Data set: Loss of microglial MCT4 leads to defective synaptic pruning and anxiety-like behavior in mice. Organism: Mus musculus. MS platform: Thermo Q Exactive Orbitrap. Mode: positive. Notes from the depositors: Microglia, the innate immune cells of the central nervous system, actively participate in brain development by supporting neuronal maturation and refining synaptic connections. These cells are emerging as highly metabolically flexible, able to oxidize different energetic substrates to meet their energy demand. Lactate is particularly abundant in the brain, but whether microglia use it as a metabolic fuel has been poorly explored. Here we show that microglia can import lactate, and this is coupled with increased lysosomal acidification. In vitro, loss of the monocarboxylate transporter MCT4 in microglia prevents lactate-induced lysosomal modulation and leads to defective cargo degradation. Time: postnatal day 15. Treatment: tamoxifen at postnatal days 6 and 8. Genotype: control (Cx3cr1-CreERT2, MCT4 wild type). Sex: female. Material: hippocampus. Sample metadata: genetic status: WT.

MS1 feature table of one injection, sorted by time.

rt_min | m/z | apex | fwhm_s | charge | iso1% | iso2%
4.54 | 112.510 | 3.5e4 | 13 | - | - | -
4.55 | 136.048 | 4.1e4 | 6 | - | - | -
4.55 | 87.055 | 3.4e4 | 5 | - | - | -
4.55 | 417.847 | 3.3e4 | 3 | - | - | -
4.55 | 227.128 | 3.0e4 | 5 | - | - | -
4.55 | 180.472 | 2.9e4 | 2 | - | - | -
4.55 | 110.017 | 9.6e4 | 3 | - | - | -
4.55 | 128.046 | 2.9e4 | 3 | - | - | -
4.56 | 113.960 | 1.3e5 | 10 | - | - | -
4.56 | 97.029 | 4.5e4 | 10 | - | - | -
4.56 | 314.850 | 4.3e4 | 14 | - | - | -
4.56 | 91.528 | 3.3e4 | 6 | - | - | -
4.56 | 187.134 | 2.9e4 | 8 | - | - | -
4.56 | 103.956 | 2.8e4 | 7 | - | - | -
4.57 | 131.082 | 4.3e4 | 17 | - | - | -
4.57 | 98.071 | 2.6e4 | 3 | - | - | -
4.57 | 185.154 | 3.2e4 | 2 | - | - | -
4.58 | 130.978 | 4.5e4 | 9 | - | - | -
4.58 | 153.956 | 2.8e4 | 7 | - | - | -
4.59 | 169.123 | 4.3e4 | 16 | - | - | -
4.59 | 128.971 | 3.2e4 | 4 | - | - | -
4.59 | 154.984 | 1.1e5 | 19 | - | - | -
4.59 | 131.969 | 4.5e4 | 3 | - | - | -
4.59 | 183.982 | 3.6e4 | 7 | - | - | -
4.59 | 174.977 | 3.6e4 | 6 | - | - | -
4.59 | 101.011 | 3.2e4 | 3 | - | - | -
4.59 | 115.050 | 3.1e4 | 4 | - | - | -
4.59 | 260.924 | 3.0e4 | 4 | - | - | -
4.59 | 199.169 | 2.9e4 | 3 | - | - | -
4.59 | 143.011 | 2.9e4 | 3 | - | - | -
4.59 | 169.009 | 2.9e4 | 3 | - | - | -
4.59 | 220.891 | 2.7e4 | 4 | - | - | -
4.60 | 182.977 | 8.9e4 | 17 | - | - | -
4.60 | 112.520 | 4.9e4 | 3 | - | - | -
4.60 | 83.063 | 4.6e4 | 4 | - | - | -
4.60 | 141.965 | 4.2e4 | 8 | - | - | -
4.60 | 211.132 | 3.5e4 | 3 | - | - | -
4.60 | 181.084 | 3.4e4 | 13 | - | - | -
4.60 | 91.029 | 2.8e4 | 4 | - | - | -
4.60 | 199.133 | 2.7e4 | 3 | - | - | -
4.60 | 93.024 | 2.5e4 | 2 | - | - | -
4.60 | 163.965 | 3.6e4 | 8 | - | - | -
4.60 | 106.963 | 3.2e4 | 7 | - | - | -
4.60 | 131.997 | 3.1e4 | 13 | - | - | -
4.61 | 89.504 | 3.8e4 | 4 | - | - | -
4.63 | 100.529 | 3.5e4 | 3 | - | - | -
4.63 | 141.979 | 2.7e4 | 3 | - | - | -
4.64 | 116.524 | 3.8e4 | 10 | - | - | -
4.64 | 165.983 | 2.9e4 | 3 | - | - | -
4.64 | 195.101 | 1.9e4 | 2 | - | - | -
4.66 | 112.972 | 2.5e4 | 4 | - | - | -
4.66 | 111.044 | 2.1e4 | 3 | - | - | -
4.67 | 155.000 | 4.5e4 | 4 | - | - | -
4.67 | 181.123 | 4.3e4 | 25 | - | - | -
4.67 | 120.015 | 3.7e4 | 4 | - | - | -
4.67 | 97.040 | 3.7e4 | 12 | - | - | -
4.67 | 184.990 | 3.6e4 | 8 | - | - | -
4.67 | 143.107 | 3.5e4 | 10 | - | - | -
4.67 | 117.970 | 3.4e4 | 7 | - | - | -
4.67 | 236.957 | 3.3e4 | 4 | - | - | -
4.67 | 111.055 | 3.1e4 | 2 | - | - | -
4.67 | 137.000 | 2.9e4 | 6 | - | - | -
4.67 | 151.983 | 2.8e4 | 3 | - | - | -
4.67 | 168.963 | 2.8e4 | 3 | - | - | -
4.67 | 112.520 | 4.7e4 | 5 | - | - | -
4.67 | 131.980 | 4.6e4 | 3 | - | - | -
4.67 | 131.969 | 4.2e4 | 8 | - | - | -
4.67 | 80.016 | 3.8e4 | 5 | - | - | -
4.67 | 94.065 | 3.7e4 | 20 | - | - | -
4.67 | 112.021 | 3.7e4 | 3 | - | - | -
4.67 | 163.940 | 3.0e4 | 7 | - | - | -
4.67 | 82.014 | 2.8e4 | 2 | - | - | -
4.67 | 125.991 | 2.6e4 | 3 | - | - | -
4.67 | 116.107 | 2.5e4 | 3 | - | - | -
4.68 | 182.979 | 7.4e4 | 11 | - | - | -
4.68 | 156.995 | 3.8e4 | 9 | - | - | -
4.68 | 112.956 | 3.1e4 | 9 | - | - | -
4.68 | 199.076 | 2.6e4 | 3 | - | - | -
4.68 | 275.960 | 3.9e4 | 13 | - | - | -
4.68 | 116.966 | 3.7e4 | 17 | - | - | -
4.68 | 140.992 | 2.8e4 | 2 | - | - | -
4.68 | 224.989 | 2.6e4 | 2 | - | - | -
4.69 | 169.998 | 3.1e4 | 2 | - | - | -
4.69 | 269.247 | 3.0e4 | 5 | - | - | -
4.70 | 90.009 | 2.2e5 | 6 | - | - | -
4.70 | 139.112 | 4.5e4 | 38 | - | - | -
4.70 | 180.045 | 3.6e4 | 8 | - | - | -
4.70 | 184.969 | 3.5e4 | 8 | - | - | -
4.70 | 249.970 | 3.3e4 | 15 | - | - | -
4.70 | 117.935 | 3.2e4 | 5 | - | - | -
4.70 | 189.980 | 2.9e4 | 5 | - | - | -
4.70 | 89.002 | 2.9e4 | 3 | - | - | -
4.70 | 131.980 | 4.4e4 | 3 | - | - | -
4.70 | 145.990 | 4.3e4 | 14 | - | - | -
4.71 | 291.907 | 2.5e4 | 3 | - | - | -
4.71 | 186.118 | 3.2e4 | 3 | - | - | -
4.71 | 99.015 | 2.2e4 | 3 | - | - | -
4.72 | 87.004 | 5.1e5 | 26 | - | - | -
4.72 | 128.971 | 2.6e4 | 2 | - | - | -
4.72 | 113.960 | 1.3e5 | 9 | - | - | -
4.72 | 124.039 | 7.0e4 | 11 | - | - | -
4.72 | 141.953 | 6.2e4 | 10 | - | - | -
4.72 | 90.020 | 3.6e4 | 18 | - | - | -
4.72 | 180.160 | 3.3e4 | 4 | - | - | -
4.72 | 69.070 | 3.2e4 | 2 | - | - | -
4.72 | 234.170 | 2.9e4 | 4 | - | - | -
4.72 | 213.979 | 2.9e4 | 2 | - | - | -
4.72 | 234.933 | 2.6e4 | 2 | - | - | -
4.72 | 153.956 | 2.5e4 | 4 | - | - | -
4.72 | 127.982 | 2.4e4 | 2 | - | - | -
4.73 | 153.128 | 4.4e4 | 23 | - | - | -
4.73 | 173.117 | 4.3e4 | 21 | - | - | -
4.73 | 127.112 | 3.9e4 | 16 | - | - | -
4.73 | 170.961 | 3.6e4 | 9 | - | - | -
4.73 | 199.170 | 3.2e4 | 4 | - | - | -
4.73 | 119.957 | 3.0e4 | 2 | - | - | -
4.74 | 257.968 | 2.6e4 | 3 | - | - | -
4.75 | 168.010 | 3.1e4 | 4 | - | - | -
4.75 | 131.979 | 4.3e4 | 4 | - | - | -
4.75 | 137.000 | 3.1e4 | 2 | - | - | -
4.75 | 82.019 | 2.9e4 | 3 | - | - | -
4.75 | 163.965 | 2.7e4 | 4 | - | - | -
4.75 | 120.966 | 2.5e4 | 2 | - | - | -
4.76 | 112.510 | 3.4e4 | 3 | - | - | -
4.76 | 72.045 | 3.2e4 | 18 | - | - | -
4.76 | 98.071 | 3.1e4 | 4 | - | - | -
4.76 | 104.107 | 5.1e4 | 2 | - | - | -
4.76 | 131.082 | 3.9e4 | 11 | - | - | -
4.76 | 117.970 | 3.9e4 | 6 | - | - | -
4.76 | 201.991 | 3.7e4 | 3 | - | - | -
4.76 | 151.076 | 3.5e4 | 15 | - | - | -
4.76 | 133.979 | 3.5e4 | 4 | - | - | -
4.76 | 136.076 | 3.4e4 | 15 | - | - | -
4.76 | 188.979 | 2.9e4 | 1 | - | - | -
4.76 | 181.015 | 2.6e4 | 5 | - | - | -
4.77 | 87.092 | 3.8e4 | 15 | - | - | -
4.77 | 112.520 | 3.7e4 | 7 | - | - | -
4.78 | 141.965 | 4.7e4 | 2 | - | - | -
4.78 | 111.081 | 3.9e4 | 13 | - | - | -
4.78 | 417.847 | 3.6e4 | 4 | - | - | -
4.78 | 213.979 | 3.6e4 | 2 | - | - | -
4.78 | 143.963 | 3.3e4 | 16 | - | - | -
4.78 | 79.517 | 3.2e4 | 10 | - | - | -
4.78 | 106.963 | 3.1e4 | 6 | - | - | -
4.78 | 89.002 | 3.1e4 | 4 | - | - | -
4.78 | 197.154 | 3.0e4 | 7 | - | - | -
4.78 | 199.133 | 3.0e4 | 6 | - | - | -
4.78 | 156.995 | 2.9e4 | 4 | - | - | -
4.78 | 138.991 | 4.1e4 | 7 | - | - | -
4.78 | 141.979 | 3.3e4 | 2 | - | - | -
4.78 | 213.185 | 3.2e4 | 7 | - | - | -
4.78 | 111.055 | 2.8e4 | 3 | - | - | -
4.78 | 226.016 | 2.8e4 | 12 | - | - | -
4.79 | 165.983 | 3.1e4 | 2 | - | - | -
4.79 | 121.027 | 2.9e4 | 2 | - | - | -
4.79 | 128.971 | 2.5e4 | 3 | - | - | -
4.79 | 78.500 | 3.2e4 | 6 | - | - | -
4.79 | 116.107 | 3.0e4 | 4 | - | - | -
4.79 | 106.029 | 2.7e4 | 3 | - | - | -
4.80 | 100.029 | 3.2e4 | 3 | - | - | -
4.80 | 151.983 | 2.5e4 | 2 | - | - | -
4.81 | 130.492 | 4.3e4 | 19 | - | - | -
4.81 | 236.957 | 4.0e4 | 7 | - | - | -
4.81 | 247.965 | 3.8e4 | 3 | - | - | -
4.81 | 206.939 | 2.8e4 | 3 | - | - | -
4.82 | 141.953 | 4.8e4 | 3 | - | - | -
4.82 | 131.969 | 4.6e4 | 6 | - | - | -
4.82 | 191.935 | 3.2e4 | 13 | - | - | -
4.82 | 141.051 | 3.2e4 | 2 | - | - | -
4.82 | 98.961 | 3.2e4 | 4 | - | - | -
4.82 | 220.891 | 2.9e4 | 8 | - | - | -
4.82 | 170.961 | 2.9e4 | 3 | - | - | -
4.82 | 165.091 | 2.9e4 | 6 | - | - | -
4.82 | 138.055 | 2.6e4 | 3 | - | - | -
4.82 | 260.925 | 2.6e4 | 1 | - | - | -
4.82 | 257.968 | 2.5e4 | 5 | - | - | -
4.82 | 102.036 | 2.5e5 | 1 | - | - | -
4.82 | 112.520 | 5.6e4 | 5 | - | - | -
4.82 | 141.964 | 5.4e4 | 3 | - | - | -
4.82 | 201.991 | 4.9e4 | 1 | - | - | -
4.82 | 149.024 | 4.2e4 | 22 | - | - | -
4.82 | 125.038 | 3.5e4 | 3 | - | - | -
4.82 | 112.956 | 3.2e4 | 3 | - | - | -
4.82 | 106.963 | 2.9e4 | 3 | - | - | -
4.82 | 111.055 | 2.9e4 | 2 | - | - | -
4.82 | 101.012 | 2.8e4 | 3 | - | - | -
4.82 | 197.154 | 2.8e4 | 5 | - | - | -
4.83 | 141.964 | 4.8e4 | 8 | - | - | -
4.83 | 151.112 | 3.3e4 | 2 | - | - | -
4.83 | 130.982 | 3.3e4 | 15 | - | - | -
4.83 | 158.081 | 2.3e4 | 2 | - | - | -
4.84 | 154.994 | 2.3e5 | 2 | - | - | -
4.84 | 80.016 | 3.4e4 | 7 | - | - | -
4.84 | 83.039 | 2.9e4 | 2 | - | - | -
4.84 | 189.980 | 3.1e4 | 3 | - | - | -
4.84 | 69.070 | 2.8e4 | 5 | - | - | -
4.85 | 109.515 | 3.7e4 | 2 | - | - | -
4.86 | 128.046 | 3.7e4 | 4 | - | - | -
4.86 | 119.026 | 2.6e4 | 2 | - | - | -
4.86 | 110.016 | 1.2e5 | 21 | - | - | -
4.86 | 102.039 | 4.7e4 | 3 | - | - | -
4.86 | 184.970 | 3.0e4 | 2 | - | - | -
4.87 | 90.020 | 3.6e4 | 3 | - | - | -
4.87 | 150.996 | 2.7e4 | 2 | - | - | -
4.87 | 135.117 | 2.2e4 | 4 | - | - | -
4.87 | 180.045 | 3.6e4 | 4 | - | - | -
4.87 | 87.055 | 3.6e4 | 2 | - | - | -
4.87 | 143.107 | 3.6e4 | 7 | - | - | -
4.87 | 151.076 | 3.6e4 | 2 | - | - | -
4.88 | 94.521 | 5.2e4 | 6 | - | - | -
4.88 | 136.048 | 3.9e4 | 16 | - | - | -
4.88 | 104.532 | 3.7e4 | 7 | - | - | -
4.88 | 163.965 | 3.3e4 | 5 | - | - | -
4.88 | 174.999 | 3.1e4 | 3 | - | - | -
4.88 | 208.944 | 3.0e4 | 6 | - | - | -
4.88 | 193.122 | 2.5e4 | 2 | - | - | -
4.88 | 269.247 | 2.5e4 | 5 | - | - | -
4.89 | 135.992 | 4.9e4 | 7 | - | - | -
4.89 | 85.028 | 4.0e4 | 9 | - | - | -
4.89 | 137.000 | 3.4e4 | 8 | - | - | -
4.89 | 109.065 | 2.8e4 | 4 | - | - | -
4.90 | 112.519 | 4.8e4 | 2 | - | - | -
4.90 | 190.979 | 3.9e4 | 4 | - | - | -
4.90 | 140.951 | 3.4e4 | 3 | - | - | -
4.90 | 120.015 | 3.3e4 | 2 | - | - | -
4.90 | 199.076 | 2.9e4 | 9 | - | - | -
4.90 | 141.953 | 5.8e4 | 8 | - | - | -
4.90 | 99.516 | 2.8e4 | 2 | - | - | -
4.90 | 158.154 | 2.4e4 | 4 | - | - | -
4.91 | 111.538 | 3.3e4 | 4 | - | - | -
4.91 | 141.979 | 3.0e4 | 4 | - | - | -
4.91 | 184.486 | 3.0e4 | 6 | - | - | -
4.91 | 112.520 | 3.5e4 | 3 | - | - | -
4.91 | 121.027 | 3.2e4 | 6 | - | - | -
4.91 | 142.967 | 3.2e4 | 3 | - | - | -
4.92 | 154.984 | 1.2e5 | 14 | - | - | -
4.92 | 72.009 | 4.5e4 | 12 | - | - | -
4.92 | 98.060 | 3.4e4 | 6 | - | - | -
4.92 | 153.956 | 2.9e4 | 3 | - | - | -
4.92 | 213.185 | 2.9e4 | 4 | - | - | -
4.92 | 154.985 | 1.1e5 | 5 | - | - | -
4.92 | 371.037 | 4.2e4 | 13 | - | - | -
4.92 | 116.966 | 4.0e4 | 3 | - | - | -
4.92 | 79.517 | 4.0e4 | 2 | - | - | -
4.92 | 128.046 | 3.2e4 | 4 | - | - | -
4.92 | 228.232 | 3.0e4 | 2 | - | - | -
4.92 | 183.138 | 2.9e4 | 5 | - | - | -
4.92 | 213.979 | 2.9e4 | 2 | - | - | -
4.93 | 87.092 | 4.8e4 | 10 | - | - | -
4.93 | 157.029 | 3.2e4 | 4 | - | - | -
4.93 | 122.096 | 2.9e4 | 6 | - | - | -
4.94 | 83.039 | 4.0e4 | 3 | - | - | -
4.95 | 166.991 | 3.1e4 | 5 | - | - | -
4.95 | 100.029 | 3.9e4 | 3 | - | - | -
4.95 | 235.960 | 3.7e4 | 3 | - | - | -
4.95 | 116.107 | 3.1e4 | 2 | - | - | -
4.96 | 124.087 | 4.1e4 | 18 | - | - | -
4.96 | 151.983 | 4.0e4 | 6 | - | - | -
4.96 | 222.504 | 3.7e4 | 2 | - | - | -
4.96 | 201.018 | 3.5e4 | 2 | - | - | -
4.97 | 111.055 | 3.0e4 | 3 | - | - | -
4.97 | 127.982 | 3.2e4 | 6 | - | - | -
4.99 | 110.016 | 1.4e5 | 4 | - | - | -
4.99 | 180.471 | 3.8e4 | 8 | - | - | -
